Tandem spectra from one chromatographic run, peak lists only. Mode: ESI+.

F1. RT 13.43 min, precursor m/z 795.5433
No.	Product m/z	Abund
1	795.5432	1000

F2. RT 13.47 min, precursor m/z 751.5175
No.	Product m/z	Abund
1	751.5176	1000
2	569.3106	10

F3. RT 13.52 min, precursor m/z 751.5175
No.	Product m/z	Abund
1	751.5171	1000
2	569.3151	6

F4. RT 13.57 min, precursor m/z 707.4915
No.	Product m/z	Abund
1	707.4909	1000
2	525.2850	12

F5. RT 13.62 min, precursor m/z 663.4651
No.	Product m/z	Abund
1	663.4648	1000
2	481.2602	19
3	439.2006	18
4	57.0696	16
5	383.1398	16
6	327.0764	15
7	495.2654	10
8	440.2048	8
9	482.2643	8

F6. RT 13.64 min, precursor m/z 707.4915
No.	Product m/z	Abund
1	707.4909	1000
2	111.0193	11
3	102.0335	10
4	93.0344	10
5	408.8040	9
6	96.9206	9
7	382.1270	8
8	525.2934	8
9	226.9515	7
10	118.0485	7
11	137.1300	6
12	57.0687	6
13	320.1228	5
14	237.1151	5

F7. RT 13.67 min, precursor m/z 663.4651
No.	Product m/z	Abund
1	663.4640	1000
2	439.2012	49
3	383.1389	42
4	57.0694	33
5	495.2650	29
6	481.2611	24
7	327.0775	22
8	496.2693	11
9	384.1459	9
10	440.2043	9
11	482.2663	6
12	102.1285	6
13	328.0783	5

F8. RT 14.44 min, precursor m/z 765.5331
No.	Product m/z	Abund
1	765.5319	1000
2	102.1277	36
3	273.1517	9
4	569.3154	9

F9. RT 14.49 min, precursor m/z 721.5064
No.	Product m/z	Abund
1	721.5071	1000
2	525.2868	11
3	102.1286	5

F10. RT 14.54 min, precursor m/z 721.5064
No.	Product m/z	Abund
1	721.5063	1000
2	525.2864	12
3	82.0218	6
4	113.9633	5

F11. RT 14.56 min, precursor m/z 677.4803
No.	Product m/z	Abund
1	677.4799	1000
2	481.2597	24
3	482.2642	9

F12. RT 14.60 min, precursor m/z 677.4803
No.	Product m/z	Abund
1	677.4803	1000
2	481.2591	17

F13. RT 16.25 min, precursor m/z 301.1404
No.	Product m/z	Abund
1	146.0996	1000
2	56.9644	974
3	102.9660	965
4	79.0537	946
5	57.0711	888
6	216.0891	870
7	96.0803	860
8	81.0694	856
9	118.9766	851
10	129.0688	833
11	220.1259	807
12	65.0369	768
13	96.9587	751
14	53.0384	662
15	91.0555	644
16	86.9560	578
17	103.9734	549
18	287.1410	542
19	120.0793	536
20	163.1103	526
21	211.0978	519
22	142.0788	506
23	256.1111	505
24	142.9929	498
25	77.9314	488
26	272.1229	480
27	95.0842	477
28	100.9498	416
29	241.0995	415
30	93.9750	393
31	121.0845	392
32	116.0630	383
33	59.9294	379
34	273.1266	365
35	171.0748	359
36	111.0791	339

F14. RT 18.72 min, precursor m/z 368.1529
No.	Product m/z	Abund
1	166.9852	1000
2	165.9775	705
3	108.0020	116
4	199.9660	94
5	168.9821	86
6	167.9852	81
7	57.0695	69
8	122.0058	55
9	109.0094	52
10	102.0344	49

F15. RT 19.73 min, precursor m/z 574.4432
No.	Product m/z	Abund
1	108.0419	1000
2	152.0308	549
3	102.1276	143
4	153.0349	70
5	121.0504	40

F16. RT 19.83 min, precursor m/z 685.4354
No.	Product m/z	Abund
1	685.4340	1000
2	102.1272	29
3	121.0502	14

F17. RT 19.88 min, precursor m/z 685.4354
No.	Product m/z	Abund
1	685.4350	1000
2	102.1278	18
3	121.0506	5
4	103.1306	5

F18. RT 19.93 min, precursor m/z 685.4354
No.	Product m/z	Abund
1	685.4343	1000
2	102.1279	20
3	121.0498	10

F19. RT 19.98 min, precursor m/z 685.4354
No.	Product m/z	Abund
1	685.4344	1000
2	102.1271	19
3	121.0508	11
4	122.0962	10

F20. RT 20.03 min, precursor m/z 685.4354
No.	Product m/z	Abund
1	685.4341	1000
2	102.1278	40
3	121.0509	13
4	90.9749	10
5	122.0985	6
6	211.0327	5
7	670.4078	5

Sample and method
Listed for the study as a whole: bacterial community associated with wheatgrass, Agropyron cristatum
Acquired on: Agilent iFunnel 6550 Q-ToF LC/MS System
Preparation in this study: Agilent Eclipse C18 column (1.8 um, 2.1x50 mm), water/acetonitrile gradient with 0.1% formic acid, 2-98% in 18 min, 0.4 mL/min; Agilent 6550 Q-ToF, positive mode MS/MS.
Study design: Time-course study of the metabolic stability of control and wheatgrass-associated mixed microbial cultures.
Run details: material: mixed microbial culture
Title: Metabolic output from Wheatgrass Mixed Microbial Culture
